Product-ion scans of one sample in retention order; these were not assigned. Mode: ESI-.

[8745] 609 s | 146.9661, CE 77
<pre>
> 61.9885 999
> 45.9935 39
</pre>

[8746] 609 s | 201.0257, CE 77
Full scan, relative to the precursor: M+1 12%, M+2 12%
<pre>
> 59.0139 999
> 201.0265 49
> 157.0364 48
> 78.7662 34
</pre>

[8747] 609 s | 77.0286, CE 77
<pre>
> 77.0286 999
> 47.9765 40
> 59.8696 39
> 44.3248 36
</pre>

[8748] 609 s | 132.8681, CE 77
<pre>
> 132.8681 999
> 82.9640 52
> 77.0370 46
> 43.9402 43
> 102.9286 42
> 55.9348 42
</pre>

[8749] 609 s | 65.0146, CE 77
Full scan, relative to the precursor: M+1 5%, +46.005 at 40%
<pre>
> 65.0146 999
</pre>

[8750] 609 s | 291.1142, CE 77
<pre>
> 160.0824 999
> 143.0563 131
> 72.0996 112
> 152.0136 109
> 270.1447 109
> 114.9207 105
</pre>

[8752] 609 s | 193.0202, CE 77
<pre>
> 61.9885 999
> 108.0426 129
> 77.0286 37
</pre>

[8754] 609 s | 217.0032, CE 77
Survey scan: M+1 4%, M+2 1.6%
<pre>
> 59.0140 999
> 174.9930 309
> 217.0029 69
> 79.0252 35
</pre>

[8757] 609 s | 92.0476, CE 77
<pre>
> 92.0476 999
> 63.4446 153
> 65.0148 132
> 42.8140 123
> 87.3447 123
> 87.7396 118
> 54.7824 117
> 68.5993 117
> 63.4495 115
> 53.6596 105
</pre>

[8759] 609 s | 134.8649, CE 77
<pre>
> 134.8656 999
> 44.8041 49
> 63.2606 45
> 66.5521 43
> 55.6431 41
</pre>

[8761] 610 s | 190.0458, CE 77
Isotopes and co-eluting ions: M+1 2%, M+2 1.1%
<pre>
> 108.0426 999
> 77.0286 298
</pre>

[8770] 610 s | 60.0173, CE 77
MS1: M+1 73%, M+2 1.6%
<pre>
> 60.0173 999
</pre>

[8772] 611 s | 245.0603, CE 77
<pre>
> 160.0827 999
> 61.9885 526
> 143.0554 61
> 111.5745 55
> 95.6925 54
> 195.7110 47
</pre>

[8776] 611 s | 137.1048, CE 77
<pre>
> 137.1048 999
> 43.9280 122
> 94.9807 100
> 77.0819 83
</pre>

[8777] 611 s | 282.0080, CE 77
<pre>
> 245.9044 999
> 101.9659 972
> 144.9917 960
</pre>

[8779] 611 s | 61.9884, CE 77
<pre>
> 61.9885 999
> 45.9935 73
</pre>

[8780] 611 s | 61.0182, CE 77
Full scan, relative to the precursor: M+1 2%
<pre>
> 61.0182 999
</pre>

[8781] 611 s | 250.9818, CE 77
<pre>
> 70.4404 999
> 67.9780 972
> 163.0661 890
> 230.4548 877
> 54.1829 808
> 132.8743 807
</pre>

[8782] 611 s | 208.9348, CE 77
<pre>
> 61.9887 999
> 134.9468 764
> 176.0585 673
> 138.0709 632
</pre>

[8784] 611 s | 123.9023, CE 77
<pre>
> 123.9024 999
> 40.0546 89
> 53.0562 84
</pre>

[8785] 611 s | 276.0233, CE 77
<pre>
> 171.0093 999
> 197.0004 626
> 168.9930 574
> 185.0254 544
> 59.0140 532
</pre>

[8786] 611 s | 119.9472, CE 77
<pre>
> 61.9884 999
> 64.8762 101
> 84.5319 95
> 94.5057 92
</pre>

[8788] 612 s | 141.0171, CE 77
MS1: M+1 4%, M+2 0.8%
<pre>
> 59.0140 999
</pre>

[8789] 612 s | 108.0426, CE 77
<pre>
> 77.0287 999
> 108.0426 424
</pre>

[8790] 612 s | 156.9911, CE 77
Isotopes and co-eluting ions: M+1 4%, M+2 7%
<pre>
> 59.0140 999
> 44.9766 56
> 144.8870 50
</pre>

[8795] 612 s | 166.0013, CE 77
<pre>
> 108.0429 999
> 77.0286 226
> 147.9148 133
> 77.0231 129
</pre>

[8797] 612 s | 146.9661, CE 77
<pre>
> 61.9885 999
> 45.9935 34
</pre>

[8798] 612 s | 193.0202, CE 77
<pre>
> 61.9885 999
> 108.0427 136
> 77.0287 36
> 45.9936 34
</pre>

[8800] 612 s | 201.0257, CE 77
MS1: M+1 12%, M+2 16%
<pre>
> 59.0140 999
> 201.0260 78
> 157.0363 53
</pre>

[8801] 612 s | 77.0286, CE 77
<pre>
> 77.0287 999
> 58.8983 57
> 57.4726 54
> 53.5420 49
> 52.9868 48
</pre>

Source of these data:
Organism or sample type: Escherichia coli
Acquired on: Thermo Orbitrap Exploris 240
Sample: material: bacterial cell pellet; dose: 4x MIC; strain: clinical isolate; time: 4 h
Project: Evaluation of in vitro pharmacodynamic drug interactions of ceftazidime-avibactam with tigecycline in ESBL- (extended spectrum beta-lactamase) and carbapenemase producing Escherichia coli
